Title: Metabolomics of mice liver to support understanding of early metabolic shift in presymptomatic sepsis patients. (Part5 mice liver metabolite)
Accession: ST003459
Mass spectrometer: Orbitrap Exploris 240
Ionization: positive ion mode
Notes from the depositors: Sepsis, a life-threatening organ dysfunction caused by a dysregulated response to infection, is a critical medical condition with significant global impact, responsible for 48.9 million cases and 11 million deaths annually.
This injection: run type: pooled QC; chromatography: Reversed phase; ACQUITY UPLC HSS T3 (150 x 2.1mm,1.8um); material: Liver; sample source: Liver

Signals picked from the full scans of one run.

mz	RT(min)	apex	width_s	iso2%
149.961	13.62	3.0e5	5	-
181.987	13.62	2.1e5	3	-
148.977	13.62	1.8e5	3	-
469.799	13.62	1.5e5	5	-
524.416	13.62	1.5e5	9	-
366.373	13.68	2.5e5	32	-
340.394	13.78	1.3e5	24	-
628.499	13.79	1.5e5	9	-
584.473	13.84	2.2e5	8	-
540.447	13.92	3.0e5	7	-
503.822	13.93	7.8e5	3	-
471.796	13.93	5.1e5	2	-
507.793	13.93	3.8e5	4	-
521.772	13.93	3.4e5	3	-
470.812	13.93	3.1e5	3	-
87.077	13.93	2.6e5	78	-
496.421	14.00	2.6e5	9	-
471.795	14.03	8.9e5	3	-
507.793	14.03	6.0e5	3	-
294.920	14.03	5.9e5	3	-
470.812	14.03	4.9e5	3	-
521.773	14.03	4.8e5	3	-
452.395	14.03	2.9e5	8	-
303.289	14.09	2.6e5	7	-
670.233	14.10	2.1e5	16	-
655.262	14.10	1.5e5	40	-
408.369	14.11	2.2e5	7	-
502.839	14.12	5.0e5	5	-
649.303	14.12	3.5e5	42	-
481.818	14.12	3.2e5	4	-
548.452	14.12	1.9e5	35	-
347.316	14.12	1.5e5	7	-
719.703	14.12	1.4e5	9	-
364.342	14.13	1.4e5	8	-
181.987	14.14	1.2e5	14	-
507.793	14.15	9.8e5	4	-
521.773	14.15	7.8e5	5	-
297.279	14.15	2.0e5	9	-
470.812	14.22	1.1e6	4	-
507.793	14.22	9.1e5	3	-
521.773	14.22	8.4e5	4	-
654.259	14.25	5.7e5	48	-
632.277	14.25	2.7e5	46	-
294.920	14.29	3.5e5	3	-
485.811	14.45	1.1e6	3	-
470.812	14.45	3.3e5	4	-
507.793	14.45	2.9e5	4	-
294.920	14.45	2.8e5	7	-
356.279	14.49	1.4e5	8	-
503.822	14.51	5.4e5	3	-
471.795	14.51	3.4e5	7	-
521.772	14.51	2.5e5	3	-
334.308	14.64	1.7e5	14	-
412.378	14.84	2.6e5	9	-
